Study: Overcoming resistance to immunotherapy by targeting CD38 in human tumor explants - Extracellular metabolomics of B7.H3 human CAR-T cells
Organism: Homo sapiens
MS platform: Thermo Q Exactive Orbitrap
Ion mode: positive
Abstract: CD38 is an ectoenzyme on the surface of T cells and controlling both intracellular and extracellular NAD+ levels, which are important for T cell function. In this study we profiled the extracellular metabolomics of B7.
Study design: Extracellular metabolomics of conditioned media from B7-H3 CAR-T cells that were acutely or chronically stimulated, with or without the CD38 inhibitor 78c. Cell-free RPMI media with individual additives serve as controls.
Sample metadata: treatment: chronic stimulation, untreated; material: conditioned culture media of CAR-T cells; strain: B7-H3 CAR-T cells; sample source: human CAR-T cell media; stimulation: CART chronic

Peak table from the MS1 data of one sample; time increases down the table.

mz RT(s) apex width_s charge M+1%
122.027 636 1.5e6 28 - -
195.026 636 8.4e5 10 - -
251.041 636 6.6e5 9 - -
177.999 636 5.4e5 12 - -
187.071 636 4.1e5 10 - -
224.004 636 3.8e5 8 - -
319.161 637 1.2e6 10 - -
318.202 637 1.1e6 10 1 20
127.050 637 5.3e5 23 - -
240.929 637 4.4e5 9 - -
128.107 637 4.3e5 129 - -
248.042 637 4.2e5 7 - -
257.125 637 3.2e5 10 - -
278.087 638 2.1e6 14 1 12
293.098 638 2.0e6 8 1 12
206.066 638 5.3e5 15 - -
351.103 638 4.0e5 7 - -
331.125 639 6.2e5 9 - -
261.072 639 3.4e5 10 - -
262.103 640 1.4e6 12 1 12
656.885 640 1.1e6 6 - -
192.050 640 8.5e5 20 - -
207.061 640 6.8e5 20 - -
203.007 640 4.9e5 23 - -
304.103 640 4.0e5 38 - -
171.040 640 3.6e5 7 - -
678.866 640 3.5e5 6 - -
242.066 640 3.5e5 12 - -
201.051 641 7.4e5 9 - -
176.962 641 6.2e5 25 - -
218.066 641 3.3e5 36 - -
348.093 641 3.2e5 21 - -
276.155 643 6.3e5 13 - -
112.039 644 6.0e5 14 - -
357.934 644 5.1e5 12 - -
336.894 645 2.4e6 12 - -
98.984 645 1.2e6 9 - -
256.928 645 1.0e6 13 - -
414.885 645 8.5e5 13 1 13
140.011 645 5.1e5 9 - -
333.082 645 3.3e5 16 - -
400.901 646 1.2e6 10 - -
433.887 646 1.0e6 12 - -
174.040 646 4.2e5 19 - -
556.794 646 3.3e5 14 - -
620.800 647 3.4e5 13 - -
172.024 648 2.8e6 12 1 8
438.843 648 2.1e6 15 1 5
540.835 648 4.7e5 19 - -
148.043 648 3.8e5 22 - -
143.045 650 1.1e6 12 1 10
310.113 650 5.4e5 5 - -
145.061 651 3.4e5 13 - -
313.052 652 2.4e6 15 1 11
280.066 652 1.2e6 10 1 10
335.074 652 7.4e5 10 - -
460.825 652 3.9e5 15 - -
339.103 653 1.9e6 16 1 12
347.072 653 1.8e6 12 1 14
365.083 653 1.8e6 10 1 14
244.045 653 1.1e6 20 1 13
223.075 653 1.0e6 10 - -
142.948 653 5.6e5 28 - -
150.055 653 3.2e5 15 - -
198.097 654 4.8e5 12 - -
358.876 654 4.3e5 19 - -
495.220 654 3.6e5 13 - -
273.072 654 3.4e5 13 - -
263.124 655 5.3e5 18 - -
166.086 655 5.1e5 94 - -
279.082 656 1.1e6 8 - -
203.053 656 6.6e5 8 - -
337.088 656 5.2e5 37 - -
248.113 656 3.9e5 10 - -
194.085 658 6.7e5 32 - -
472.222 658 5.3e5 14 - -
319.077 658 5.1e5 8 - -
295.150 658 5.1e5 14 - -
293.145 658 4.1e5 9 - -
380.858 658 3.5e5 20 - -
318.093 659 1.5e6 8 - -
353.119 659 1.1e6 8 - -
245.077 659 8.2e5 7 - -
525.222 659 8.2e5 8 - -
170.093 659 3.8e5 39 - -
311.095 659 3.2e5 14 - -
340.087 660 2.1e6 9 1 14
288.083 660 6.0e5 8 - -
471.219 661 2.4e6 13 - -
261.072 661 7.2e5 17 - -
110.071 661 7.1e5 52 - -
337.012 661 5.6e5 12 - -
133.105 661 5.3e5 56 - -
219.005 661 4.0e5 10 - -
317.145 662 7.4e5 17 - -
291.166 662 5.2e5 12 - -
257.124 662 4.7e5 15 - -
337.132 662 4.6e5 9 - -
187.119 662 4.1e5 10 - -
345.156 662 3.5e5 10 - -
147.085 662 3.3e5 97 - -
341.164 663 2.0e6 9 2 36
457.131 663 1.7e6 14 1 13
521.112 663 1.1e6 12 - -
337.336 663 1.0e6 13 - -
217.130 663 9.2e5 24 - -
337.138 663 8.9e5 13 - -
203.114 663 6.6e5 10 - -
257.161 663 6.5e5 13 - -
337.102 663 5.4e5 13 - -
340.666 663 4.3e5 9 - -
278.123 663 4.2e5 20 - -
337.222 663 3.4e5 13 - -
263.135 663 3.3e5 16 - -
363.168 665 1.9e6 13 1 17
247.104 665 1.6e6 13 - -
548.261 665 1.4e6 12 1 23
70.065 665 4.7e5 35 - -
518.127 665 4.3e5 10 - -
359.154 666 2.3e6 13 1 13
519.124 666 1.4e6 12 - -
353.167 666 7.8e5 12 - -
266.150 666 7.4e5 12 - -
260.113 666 6.1e5 13 - -
84.292 666 5.9e5 14 - -
301.151 666 5.5e5 15 - -
265.112 666 5.0e5 21 - -
333.140 666 4.0e5 17 - -
673.334 666 3.2e5 7 - -
175.119 667 2.6e6 15 1 10
440.149 667 2.0e6 14 - -
320.164 667 1.6e6 14 1 15
415.149 667 8.7e5 12 1 17
198.113 667 6.7e5 18 - -
351.150 667 5.0e5 17 - -
362.173 667 4.8e5 14 - -
418.157 667 3.4e5 14 - -
116.071 668 2.5e6 42 - -
114.091 668 2.4e6 38 1 10
275.171 668 5.1e5 13 - -
245.124 668 4.4e5 12 - -
184.108 669 8.0e5 64 - -
111.044 669 5.8e5 22 - -
206.114 669 4.7e5 13 - -
199.108 669 3.5e5 49 - -
553.180 670 7.0e5 9 - -
231.061 670 5.6e5 9 - -
314.108 671 1.4e6 10 - -
274.056 671 1.3e6 9 - -
130.086 671 8.7e5 16 - -
291.155 671 6.5e5 16 - -
305.146 671 3.7e5 22 - -
390.115 671 3.5e5 12 - -
260.088 671 3.3e5 20 - -
379.183 671 3.3e5 10 - -
130.159 673 1.5e6 145 - -
112.087 674 2.7e6 29 - -
331.147 674 4.5e5 15 - -
414.951 674 3.6e5 19 - -
323.156 675 1.4e6 14 1 12
252.993 675 1.0e6 22 - -
315.152 676 2.4e6 15 1 9
210.061 676 2.3e6 10 1 7
181.009 676 7.3e5 36 - -
203.140 676 5.4e5 8 - -
172.108 676 4.4e5 18 - -
364.098 676 4.2e5 36 - -
292.114 676 3.2e5 15 - -
309.129 677 2.4e6 5 - -
365.082 677 7.8e5 16 - -
362.069 677 6.2e5 15 - -
203.160 677 5.2e5 13 - -
268.103 677 4.5e5 7 - -
295.114 677 4.4e5 14 - -
176.103 677 4.2e5 28 - -
419.079 677 3.7e5 10 - -
138.055 678 1.2e6 13 1 9
173.092 678 5.8e5 51 - -
204.148 680 1.1e6 15 - -
300.108 680 8.7e5 10 1 14
158.129 680 4.6e5 16 - -
234.122 680 3.6e5 10 - -
191.066 680 3.6e5 14 - -
157.080 681 4.5e5 50 - -
127.087 682 6.1e5 43 - -
203.161 682 6.0e5 9 - -
258.061 684 9.0e5 12 1 10
299.037 684 7.6e5 12 - -
243.027 684 4.7e5 13 - -
283.019 685 9.1e5 12 1 9
127.039 685 7.9e5 13 - -
474.088 685 6.0e5 32 1 27
261.037 685 4.2e5 10 - -
207.005 685 3.4e5 10 - -
417.063 685 3.4e5 13 - -
225.016 686 5.5e5 12 - -
221.150 688 5.1e5 14 - -
452.081 688 4.2e5 13 - -
247.056 689 9.1e5 10 1 10
329.047 689 6.9e5 13 - -
